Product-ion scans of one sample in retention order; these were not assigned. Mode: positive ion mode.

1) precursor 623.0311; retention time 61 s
ProductMz  I(rel) [%]
623.0305  100
621.5028  28
540.0156  61
477.9806  62
475.9910  25
472.8846  26
455.9937  26
431.0504  24
372.1422  24
353.9522  26
331.9492  38
311.9498  31
291.9430  64
272.7339  24
246.9199  25
206.9729  24
159.9636  29
129.0570  29

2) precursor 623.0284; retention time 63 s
ProductMz  I(rel) [%]
623.0306  100
558.0107  50
541.1254  28
541.0198  45
540.0087  74
498.9008  29
475.9886  22
458.7020  27
441.9854  27
413.9924  24
363.7957  21
351.9769  21
311.9433  21
288.9315  23
280.1435  21
269.9344  22
263.1487  24
103.9935  26

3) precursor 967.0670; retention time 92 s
ProductMz  I(rel) [%]
924.0988  7
924.0134  15
923.0148  38
922.8665  8
922.1448  9
922.0107  100
910.0789  7
877.1192  8
839.7139  8
821.5875  7
795.3124  9
787.6899  6
738.5445  6
732.6303  7
712.6935  8
703.7429  6
602.7950  6
239.0868  8

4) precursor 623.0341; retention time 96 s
ProductMz  I(rel) [%]
623.0283  100
558.0154  70
541.0936  44
539.9924  88
478.9817  37
477.9847  39
456.7590  44
455.3030  39
433.9724  37
415.0330  45
371.9626  37
337.1744  58
331.9931  47
330.8604  44
290.9525  52
269.9510  63
191.9621  53
153.0143  52

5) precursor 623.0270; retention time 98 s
ProductMz  I(rel) [%]
623.0276  89
606.3290  36
558.0230  100
547.3629  38
540.0096  43
503.5516  37
487.1476  47
475.9899  78
466.8999  52
465.1190  35
461.3627  36
455.9805  38
413.9684  36
406.9130  47
351.9678  47
340.9002  41
329.9931  45
268.9850  38

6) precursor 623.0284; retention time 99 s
ProductMz  I(rel) [%]
560.7260  28
540.0062  100
525.8467  33
521.0351  33
512.5488  35
492.9564  28
458.7920  29
417.1619  30
415.9829  57
394.9886  27
370.9244  41
311.9468  32
294.9366  38
291.9537  28
233.1464  27
228.9075  35
212.9178  32
131.9546  41

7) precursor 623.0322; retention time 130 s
ProductMz  I(rel) [%]
623.0284  58
600.7329  38
542.0141  34
541.0123  32
540.0059  100
510.7455  31
477.9819  53
457.9875  32
455.9819  35
448.7733  31
413.2692  31
393.9620  33
391.8147  41
384.9592  41
379.8670  45
271.9371  36
169.1010  33
152.9823  39

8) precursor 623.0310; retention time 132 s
ProductMz  I(rel) [%]
623.0296  100
598.6594  27
573.3261  28
558.9858  31
558.0099  35
540.0110  41
540.0029  40
439.1405  31
415.9696  48
413.9809  37
408.8845  27
393.9696  35
373.9781  31
355.8065  31
329.1706  39
294.1008  34
280.8763  35
208.9914  29

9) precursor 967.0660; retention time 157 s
ProductMz  I(rel) [%]
927.3890  11
924.0103  12
923.0127  20
922.0068  100
887.6414  10
801.9016  9
792.0308  8
761.7202  10
752.5640  7
750.7111  10
711.1766  7
710.1221  9
706.9052  8
681.7487  12
668.9120  8
554.1783  9
350.1148  9
183.0968  9

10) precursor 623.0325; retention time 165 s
ProductMz  I(rel) [%]
623.0313  100
559.0132  25
540.0577  27
540.0132  26
509.9277  34
494.0288  29
473.1656  31
471.8996  30
466.0323  27
462.8280  31
442.8592  27
438.8817  33
436.9723  27
413.9682  33
393.9717  28
310.9781  41
248.9073  29
141.0592  33

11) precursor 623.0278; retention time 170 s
ProductMz  I(rel) [%]
623.0255  100
621.3596  28
540.0122  60
455.9841  38
423.9610  24
415.9725  25
393.9665  39
384.7952  28
337.2070  29
333.3888  23
318.9295  23
313.9790  30
312.2485  27
310.9783  22
306.9636  23
289.9417  25
162.9999  24
135.0111  24

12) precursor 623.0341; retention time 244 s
ProductMz  I(rel) [%]
623.0349  61
595.3222  69
558.0195  71
522.1650  71
479.3301  82
417.1534  62
376.2376  65
351.2106  60
343.1058  100
300.1101  62
245.1273  72
234.0852  80
233.0837  77
181.0532  68
141.0947  63
137.0745  67
129.1045  60
107.0748  64

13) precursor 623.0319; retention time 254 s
ProductMz  I(rel) [%]
623.0259  100
621.3097  74
620.2053  53
572.5735  50
501.8043  62
435.0339  52
375.1317  54
355.0715  47
319.0217  60
309.1650  53
301.1439  50
298.9437  67
235.0957  51
233.0746  80
210.1911  58
209.1636  50
181.0583  58
153.0855  50

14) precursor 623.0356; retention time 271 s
ProductMz  I(rel) [%]
623.0292  100
598.8148  44
561.2107  45
479.1693  44
458.0002  42
419.8741  41
375.1243  42
355.1093  61
340.1373  41
320.0204  45
299.1228  47
246.1461  50
244.9065  47
235.1468  42
233.0826  41
143.0755  41
123.1182  44
95.9678  48

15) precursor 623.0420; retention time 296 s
ProductMz  I(rel) [%]
621.3843  69
579.3528  72
565.9955  72
522.1923  72
499.2207  76
496.8961  73
446.9852  74
430.2422  73
421.3088  88
349.2191  88
345.2114  67
311.1486  74
261.1163  100
167.0767  72
144.0734  71
133.0959  79
118.0005  86
89.0634  69

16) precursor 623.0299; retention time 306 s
ProductMz  I(rel) [%]
623.0355  100
621.3961  51
612.3550  57
546.2709  52
544.8872  45
544.2795  50
494.7233  54
471.0240  46
468.8952  46
411.1868  42
389.2104  43
246.0932  42
245.1314  58
212.1382  46
211.1435  45
205.1186  45
158.0789  50
124.0840  56

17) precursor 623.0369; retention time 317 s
ProductMz  I(rel) [%]
623.0356  73
621.3843  42
537.2899  43
505.0604  40
486.0469  38
425.9156  42
351.2055  57
243.1829  39
221.0721  41
183.1022  39
177.1231  40
168.1149  42
166.0902  40
151.0535  50
149.1370  43
134.0934  41
133.0894  100
124.0839  44

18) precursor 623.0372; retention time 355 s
ProductMz  I(rel) [%]
623.0306  100
620.3670  55
587.3226  56
491.1747  58
395.2294  55
349.2749  80
315.1531  55
301.1925  55
295.1515  57
285.1061  55
281.3260  65
241.1849  55
194.1162  54
177.1216  57
170.0820  56
118.0891  54
102.0688  63
95.0916  54

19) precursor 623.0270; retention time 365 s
ProductMz  I(rel) [%]
475.4988  69
471.7352  95
438.8272  94
394.0087  72
391.2083  85
373.2396  82
304.0483  70
294.1240  76
275.1948  74
250.1254  69
233.7989  96
228.1318  72
227.1271  97
224.9724  87
212.0857  74
209.0973  100
146.0963  72
134.0887  78

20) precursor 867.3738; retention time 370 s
ProductMz  I(rel) [%]
766.2804  7
711.1447  6
708.9412  7
613.8013  9
534.4229  7
525.3083  8
456.1720  7
455.1587  10
454.1713  30
453.1652  100
438.1945  8
437.1892  10
385.7744  7
287.1637  6
275.2081  6
183.9801  7
177.1175  7
169.1112  7

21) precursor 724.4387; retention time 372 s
ProductMz  I(rel) [%]
648.2624  5
491.3813  6
485.8931  5
439.2013  6
438.1953  22
437.3020  6
437.1912  100
436.3366  5
435.3158  5
415.2187  5
296.1287  5
241.1505  5
233.1460  5
179.1004  5
137.0999  5
133.0893  11
102.0727  6
80.0592  6

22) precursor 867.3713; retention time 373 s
ProductMz  I(rel) [%]
456.1743  5
455.1734  13
454.1700  21
453.2675  4
453.1679  100
437.1931  9

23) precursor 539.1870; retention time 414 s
ProductMz  I(rel) [%]
539.1892  100
480.4797  18
382.6536  14
366.1503  14
347.1073  18
272.8916  17
264.1074  20
253.0864  16
235.1689  15
233.2281  14
229.0788  15
227.1603  14
221.1666  17
197.1186  15
193.0817  15
185.0250  14
169.0415  14
165.1054  14

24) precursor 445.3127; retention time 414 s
ProductMz  I(rel) [%]
445.3131  100
371.0045  12
359.0457  13
354.9219  18
331.1893  13
311.1956  14
310.9993  13
303.1516  18
273.2237  13
259.1688  12
245.1584  15
228.0660  12
189.0428  12
173.1233  12
164.9190  13
132.9908  13
111.0875  12
96.0924  15

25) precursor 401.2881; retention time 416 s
ProductMz  I(rel) [%]
401.2856  100
384.2420  11
327.2076  15
313.1483  9
297.2944  10
296.2975  22
294.1789  10
283.2697  11
271.1245  10
263.0779  11
214.1084  16
185.0466  16
184.0745  10
166.8621  17
155.1138  11
153.1322  14
145.0317  10
140.0694  11

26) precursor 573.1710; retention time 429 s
ProductMz  I(rel) [%]
573.1731  100
536.1426  9
525.2943  9
436.8225  10
406.7120  8
365.1350  15
345.2000  9
318.1558  8
305.2108  19
279.9604  8
268.0922  11
259.1257  8
243.1207  8
234.0847  10
233.0781  17
207.1016  8
159.1225  8
109.1060  9

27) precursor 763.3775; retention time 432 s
ProductMz  I(rel) [%]
761.4323  6
577.5385  5
478.9728  5
467.3246  5
432.8887  5
429.2239  5
422.2346  32
421.2822  6
421.2312  100
369.2090  6
366.1480  11
365.1354  25
349.2633  6
321.1384  11
293.1601  5
286.9379  6
181.1064  5
89.0633  6

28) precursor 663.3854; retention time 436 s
ProductMz  I(rel) [%]
473.3303  8
371.1677  10
366.1391  18
365.1795  9
365.1359  100
364.2472  7
337.2509  7
319.2253  10
316.1773  9
281.0727  9
274.9083  9
262.9006  7
182.0548  8
177.1083  8
164.9292  9
153.0905  7
149.0957  9
124.0485  11

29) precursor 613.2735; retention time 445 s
ProductMz  I(rel) [%]
610.3539  12
557.1607  16
338.1127  13
337.1223  25
336.1350  28
335.2179  13
335.1286  100
333.2036  13
326.9128  10
302.1378  12
301.1401  61
229.1659  10
227.1303  11
192.1299  10
181.8160  13
166.0952  11
138.0676  12
105.0726  10

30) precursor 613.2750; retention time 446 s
ProductMz  I(rel) [%]
611.5969  10
465.2902  11
355.2251  10
337.1061  52
336.1258  12
335.2560  15
335.1729  16
335.1254  100
333.2870  12
303.0233  10
302.1467  21
301.1420  42
285.1495  10
283.1659  11
277.8459  15
205.1525  16
142.9570  10
96.8694  12

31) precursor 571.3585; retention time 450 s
ProductMz  I(rel) [%]
428.0392  14
415.2515  14
396.8473  13
339.1517  15
319.2251  21
303.2000  17
302.1426  21
301.1419  61
296.1187  13
293.2064  34
293.1648  23
291.2255  24
279.1603  23
205.0850  21
181.0870  17
150.0266  15
149.0250  100
103.0108  13

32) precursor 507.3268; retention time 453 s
ProductMz  I(rel) [%]
507.3319  100
505.3137  13
421.2207  16
417.2146  18
405.8153  12
319.2458  14
297.9929  13
297.2316  17
271.2034  14
218.1002  14
199.0828  15
181.1602  13
179.1140  18
163.1092  14
139.0786  17
133.0918  17
98.9662  13
85.1073  13

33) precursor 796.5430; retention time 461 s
ProductMz  I(rel) [%]
796.5479  100
699.4154  29
677.4325  32
663.4484  31
561.2953  29
545.0958  31
541.7455  35
437.2428  29
416.2405  30
407.2700  32
398.9608  29
395.1859  29
333.0079  41
326.9202  31
321.0453  34
235.0197  29
157.0857  32
104.1112  29

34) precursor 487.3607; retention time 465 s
ProductMz  I(rel) [%]
487.3594  100
436.3116  12
409.2093  9
373.1360  11
327.2181  13
265.0804  11
259.1301  12
251.9679  11
231.1350  12
216.9388  10
212.0539  9
182.1967  13
164.9443  10
161.0944  9
145.1058  13
133.0343  14
123.0431  11
111.1188  12

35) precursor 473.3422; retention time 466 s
ProductMz  I(rel) [%]
473.3448  100
457.4510  10
401.1828  10
392.7196  12
389.2333  10
371.1880  15
363.2459  10
324.7311  10
314.0598  11
249.1770  10
212.9464  11
209.1146  13
184.0690  10
171.1229  11
168.9018  14
164.9290  11
150.1072  10
139.0807  14

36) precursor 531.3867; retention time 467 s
ProductMz  I(rel) [%]
531.3837  100
529.3709  9
470.9329  9
454.9887  10
413.2607  8
321.2410  10
317.1923  7
301.1405  15
291.2371  7
291.2065  14
230.1449  7
197.0739  8
191.0953  7
187.0584  8
164.9317  7
163.1090  7
141.0993  7
124.0971  9

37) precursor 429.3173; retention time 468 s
ProductMz  I(rel) [%]
429.3143  100
427.2703  12
331.2905  9
324.3260  33
294.2606  10
287.9019  10
277.2134  11
263.2003  9
251.9649  9
232.1123  10
164.9317  10
163.1445  9
133.1054  12
124.0927  10
121.0668  11
115.1484  9
105.0726  9
85.0357  13

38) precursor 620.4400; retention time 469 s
ProductMz  I(rel) [%]
620.4410  100
618.8348  20
535.3174  21
470.6525  17
443.2609  19
321.2424  41
313.2186  18
311.2564  18
309.1266  20
302.0760  20
301.1647  18
290.2203  21
278.1973  21
231.0294  19
221.0099  19
184.1176  21
166.9237  20
123.0828  19

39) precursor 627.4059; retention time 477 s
ProductMz  I(rel) [%]
625.3132  10
529.2478  7
407.1577  7
392.6610  6
327.2280  10
326.2038  26
325.1986  100
325.1507  7
307.1518  7
282.1936  6
266.8897  7
199.1051  6
187.1482  6
181.1173  7
177.1348  7
164.9265  6
155.1411  6
137.0885  7

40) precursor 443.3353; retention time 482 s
ProductMz  I(rel) [%]
443.3348  100
436.8895  8
399.2268  10
385.1902  8
323.2359  9
318.8196  7
277.8925  7
277.1838  12
265.2166  7
259.0377  12
198.9930  9
195.0589  8
185.1197  8
184.9791  7
142.9519  8
135.0827  8
99.0868  7
99.0472  8

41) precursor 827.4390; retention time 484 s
ProductMz  I(rel) [%]
738.7554  8
689.6328  10
687.6210  7
525.2220  7
469.3125  8
463.8895  8
446.1073  7
426.2219  12
407.3020  7
405.2706  7
363.9058  10
359.2076  7
300.8647  8
271.1639  7
219.1081  8
184.0758  100
161.2005  8
125.0067  9

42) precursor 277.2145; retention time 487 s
ProductMz  I(rel) [%]
210.9383  10
205.1014  10
204.1034  12
191.0971  19
178.0804  10
165.0773  13
164.9368  18
155.0869  11
151.0291  14
149.0259  100
144.0638  17
122.0310  11
121.0428  13
111.0498  10
107.0357  9
91.0609  12
79.0629  11
59.0219  12

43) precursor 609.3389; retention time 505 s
ProductMz  I(rel) [%]
609.3401  100
607.3102  4
501.3008  4
490.1920  3
420.9371  4
371.1840  3
353.2494  4
340.9510  4
333.2722  5
325.2155  4
322.2283  5
303.1408  4
296.1558  3
278.1307  3
269.1053  4
222.8931  4
182.9944  3
151.1144  3

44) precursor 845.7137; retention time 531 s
ProductMz  I(rel) [%]
845.7128  12
831.6522  10
663.6122  11
662.6138  23
661.6169  20
593.0063  11
511.8376  12
507.1892  9
470.7909  10
409.1777  11
402.1195  10
346.2057  9
338.1787  10
322.2467  10
251.1044  10
185.0829  10
184.0760  100
177.1242  12

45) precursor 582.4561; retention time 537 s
ProductMz  I(rel) [%]
579.3735  14
579.2903  12
482.3506  13
475.7505  11
421.4352  11
373.1707  12
327.2830  11
312.1184  11
285.2771  11
284.2607  25
283.2653  100
278.1309  12
218.0911  11
199.1022  12
191.0651  11
184.0756  11
164.9303  14
123.1226  10

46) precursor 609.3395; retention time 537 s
ProductMz  I(rel) [%]
609.3389  100
607.6069  6
606.5539  5
606.4417  5
531.3943  5
513.2009  5
355.0804  5
339.2476  5
297.2347  6
296.1390  5
273.0755  5
239.1053  6
221.0838  6
208.1041  8
167.0496  5
137.1000  6
119.0153  7
46.9715  7

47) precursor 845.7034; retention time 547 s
ProductMz  I(rel) [%]
845.7108  11
655.5966  10
589.3762  12
518.0305  9
487.3447  10
443.9057  10
406.3195  10
386.7941  10
333.1165  9
301.2061  11
279.2293  9
227.0764  10
223.0981  10
185.0775  17
184.0760  100
133.1031  9
106.0549  10
99.1223  9

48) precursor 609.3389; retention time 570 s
ProductMz  I(rel) [%]
609.3389  100
469.3640  5
469.3252  6
455.1880  6
389.8612  6
385.0368  6
321.2125  8
311.3007  7
294.0595  6
255.1237  6
253.0736  6
201.0647  6
175.1482  6
164.9378  7
111.0832  6
111.0602  6
103.0592  5
97.0671  6

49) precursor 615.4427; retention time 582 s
ProductMz  I(rel) [%]
615.4471  100
613.4367  11
613.3318  12
519.0264  10
413.1719  12
403.3040  10
377.3038  13
376.3092  11
313.3069  16
234.1731  11
225.0322  10
207.0960  14
197.2302  10
166.0824  10
164.1082  10
124.9600  13
111.0812  13
101.0752  11

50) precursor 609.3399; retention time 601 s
ProductMz  I(rel) [%]
609.3373  100
605.9274  12
565.4611  12
547.5905  12
538.3850  16
521.5791  10
520.3405  13
517.5013  12
401.2149  11
365.1885  10
321.2410  12
282.3158  22
217.1264  10
209.1578  10
208.1299  14
181.1199  10
177.1453  13
151.1463  11

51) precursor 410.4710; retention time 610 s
ProductMz  I(rel) [%]
410.4689  100
391.2124  10
379.2779  9
375.3626  13
280.3231  10
247.0479  11
242.3063  9
242.2835  16
239.0960  9
220.2156  11
214.2537  14
193.0924  9
184.0729  9
149.1331  10
140.0717  10
139.0807  11
131.0608  11
123.1226  9

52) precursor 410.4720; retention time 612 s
ProductMz  I(rel) [%]
410.4726  100
264.2724  17
249.2244  11
243.2861  17
242.2845  16
237.0965  12
214.2581  18
212.2337  11
212.0022  12
205.0873  12
177.0211  13
137.1327  11
123.1249  14
123.0455  12
121.1019  11
95.0877  19
81.9556  11
79.0612  11

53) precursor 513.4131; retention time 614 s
ProductMz  I(rel) [%]
513.4092  100
511.4627  19
508.4299  15
453.2099  14
377.2928  13
343.2081  17
269.0372  14
225.1874  12
225.0741  14
213.0105  15
195.1061  21
184.9034  15
177.1665  14
176.9814  12
137.1373  12
135.1174  12
85.1091  14
66.9119  13

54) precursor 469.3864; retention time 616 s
ProductMz  I(rel) [%]
469.3860  100
467.5209  15
413.3300  15
406.0958  13
341.2015  15
301.1720  16
284.2947  14
278.1115  13
268.2881  13
267.0945  15
231.2080  14
190.1680  14
175.1195  15
137.0583  13
133.0942  21
116.0739  12
109.1104  14
83.0533  13

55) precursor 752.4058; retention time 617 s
ProductMz  I(rel) [%]
750.2320  12
713.3947  13
712.3833  36
711.3730  60
710.3809  46
709.9543  14
709.5609  12
709.3779  100
479.9091  12
444.2283  12
407.2979  14
390.3167  17
383.1670  13
335.2533  13
327.2184  13
312.2133  12
199.9109  13
110.0779  13

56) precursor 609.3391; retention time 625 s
ProductMz  I(rel) [%]
609.3397  100
607.3218  6
546.4468  5
518.8181  5
496.3024  5
471.8263  5
427.3484  6
367.2350  5
283.2654  7
282.3146  13
267.1234  5
225.0650  6
208.1099  5
167.0855  5
138.1049  5
133.0871  5
125.1022  6
90.9832  5

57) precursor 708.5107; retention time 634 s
ProductMz  I(rel) [%]
665.4523  13
664.4543  62
663.4502  98
608.3926  43
607.4873  13
607.3919  100
607.0533  12
600.6301  10
553.3362  12
552.3325  22
551.3279  68
497.2761  11
496.2687  27
495.2661  29
494.3073  11
440.2278  11
387.0678  10
167.0367  11

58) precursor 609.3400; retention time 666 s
ProductMz  I(rel) [%]
609.3385  100
607.3881  10
606.3037  10
601.7310  8
539.0000  8
520.5770  9
493.5823  10
436.1912  8
431.3928  7
375.3470  9
344.3104  7
341.7480  9
282.3119  16
232.1090  9
199.0011  8
198.9057  7
176.0357  8
172.1020  8

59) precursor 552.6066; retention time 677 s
ProductMz  I(rel) [%]
551.0148  14
550.7235  14
550.6276  100
520.5991  15
517.4833  17
475.3432  17
472.1545  14
465.5157  14
323.3465  14
282.3133  18
281.0959  14
255.2975  14
254.2850  34
193.1259  13
179.1803  15
124.0861  14
122.0859  17
117.0588  14

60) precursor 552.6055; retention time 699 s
ProductMz  I(rel) [%]
550.8664  15
550.6273  100
546.3632  15
509.3983  13
501.4705  16
496.4707  17
464.5204  20
383.2720  14
291.0879  13
283.3177  17
282.3174  32
281.8562  15
269.3078  15
254.2830  49
231.1321  15
135.1288  13
113.0718  13
58.9700  13

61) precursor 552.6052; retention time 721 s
ProductMz  I(rel) [%]
550.6250  100
549.3134  13
464.5186  24
423.1839  14
359.3547  13
344.0750  14
314.9274  15
310.3471  14
282.3174  27
254.2853  23
253.1087  13
186.9580  16
158.9648  15
148.9866  13
144.0806  16
109.0792  13
89.0653  14
88.0496  13

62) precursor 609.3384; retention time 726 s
ProductMz  I(rel) [%]
609.3373  100
541.8426  9
538.5900  10
377.2678  8
343.1831  10
335.1805  8
299.1295  8
293.2285  9
283.3500  10
283.3197  8
282.3172  41
268.3008  8
234.0394  8
232.9732  9
188.0221  9
181.0985  8
133.0871  11
90.9851  9

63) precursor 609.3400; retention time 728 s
ProductMz  I(rel) [%]
609.3394  100
607.2928  8
606.4312  8
592.5264  8
575.5361  8
543.4628  8
540.3624  10
521.5751  9
520.6049  15
513.1330  10
473.3557  9
380.4168  9
299.0708  9
282.3147  21
266.1527  8
262.0180  10
219.0814  12
185.1303  10

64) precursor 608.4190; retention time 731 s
ProductMz  I(rel) [%]
608.4206  100
606.3042  12
605.5115  15
605.4662  19
547.0836  13
520.5763  13
377.1518  13
339.3346  13
338.2041  14
333.9370  13
333.2326  12
333.1710  13
314.3171  12
303.1584  15
270.1794  14
207.9149  13
162.9998  16
129.0141  15

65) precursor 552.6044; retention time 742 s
ProductMz  I(rel) [%]
550.6252  90
550.4400  17
549.2654  17
520.5890  19
511.3913  16
483.2976  16
466.5280  19
415.2749  28
385.2156  18
365.1992  20
310.3610  17
300.2886  17
282.3165  100
255.2934  16
254.2885  17
233.0850  17
124.0903  17
123.0452  17

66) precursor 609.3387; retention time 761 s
ProductMz  I(rel) [%]
609.3372  100
607.3209  10
538.5849  7
523.3826  6
474.4462  7
415.9116  7
413.2565  6
283.3230  6
282.3171  33
279.0036  6
252.9155  6
247.1229  7
233.1187  7
195.1309  7
158.9721  6
153.0608  10
133.0893  7
89.0672  6

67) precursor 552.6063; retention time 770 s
ProductMz  I(rel) [%]
550.6281  100
550.2592  16
505.1094  16
489.3875  16
485.3765  16
482.9446  15
482.5349  17
377.1596  15
352.3911  15
336.7982  19
283.3125  15
282.3166  43
254.2848  36
226.2553  21
165.1053  16
111.0854  16
109.1061  14
87.0490  14

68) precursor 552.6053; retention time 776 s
ProductMz  I(rel) [%]
550.6285  100
539.5552  12
482.5403  12
464.5232  21
409.2786  13
327.0678  18
319.3027  12
295.1551  12
282.3143  24
254.2877  25
226.2418  12
225.8025  15
218.1678  13
215.1629  11
190.1132  13
149.1347  12
148.9847  13
144.1165  11

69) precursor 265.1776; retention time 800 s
ProductMz  I(rel) [%]
231.8910  10
219.1372  9
207.1270  13
206.0872  11
196.1818  14
189.1191  13
186.0889  9
166.1072  11
165.1164  100
149.0737  10
148.0894  22
143.0847  11
143.0562  10
125.0858  11
124.0893  27
123.0893  11
92.0631  10
83.0649  9

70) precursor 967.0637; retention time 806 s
ProductMz  I(rel) [%]
924.1281  10
923.1555  11
923.0320  11
922.0021  100
920.0778  9
892.7410  11
874.5299  7
868.0815  10
820.6468  9
819.8099  9
818.1375  7
783.8221  9
734.5301  8
696.6623  7
587.0037  11
551.7050  14
289.9289  7
233.1155  10

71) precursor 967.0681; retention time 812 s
ProductMz  I(rel) [%]
925.0128  10
924.0193  11
923.0183  52
922.1588  12
922.0086  100
912.3818  11
810.8585  10
805.4055  12
762.0757  14
753.9759  11
740.1000  11
533.2924  9
429.1083  9
232.0332  13
221.0214  9
198.9421  9
186.9195  10
136.0638  10

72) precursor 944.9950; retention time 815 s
ProductMz  I(rel) [%]
945.0003  100
928.7864  58
865.3832  42
817.9608  37
800.4543  41
758.8743  55
726.6959  36
560.0233  36
430.2002  42
313.0950  39
307.9200  43
289.9389  35
260.9345  33
243.1422  40
232.9230  34
226.0289  48
112.0678  43
56.9514  34

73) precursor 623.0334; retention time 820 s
ProductMz  I(rel) [%]
623.0360  100
558.0189  51
540.0029  71
530.3404  43
527.6978  43
495.2530  46
477.3818  50
476.2055  46
463.5677  44
429.9365  42
400.2316  45
365.2071  51
321.8680  51
301.1540  58
257.9059  42
254.8698  42
162.0089  42
142.0049  49

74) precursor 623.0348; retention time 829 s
ProductMz  I(rel) [%]
623.0297  100
558.0359  40
540.0063  67
535.8756  42
508.4292  35
481.4339  30
476.0038  34
472.0374  37
469.8461  31
433.9688  30
420.2767  44
416.9539  36
387.2630  39
353.8325  31
336.9584  31
299.9755  34
264.9250  32
203.9867  38

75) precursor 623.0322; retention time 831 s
ProductMz  I(rel) [%]
623.0262  65
621.2596  50
567.1209  66
562.7695  54
540.0090  72
477.9841  100
471.4243  59
459.7538  69
413.9719  54
409.3781  60
389.8530  51
389.3782  53
373.9619  77
355.0637  56
310.7745  54
307.9356  66
211.1459  48
110.9868  53

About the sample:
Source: Mus musculus
Instrument: maXis
Study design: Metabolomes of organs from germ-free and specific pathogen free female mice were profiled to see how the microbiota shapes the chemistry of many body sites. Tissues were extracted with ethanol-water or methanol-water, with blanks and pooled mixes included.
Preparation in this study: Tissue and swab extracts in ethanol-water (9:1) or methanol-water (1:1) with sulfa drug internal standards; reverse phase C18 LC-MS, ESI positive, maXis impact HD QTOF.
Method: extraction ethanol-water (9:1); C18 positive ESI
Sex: female
Genotype: germ free
Extract: ethanol-water (9:1)
Health: healthy
Dataset: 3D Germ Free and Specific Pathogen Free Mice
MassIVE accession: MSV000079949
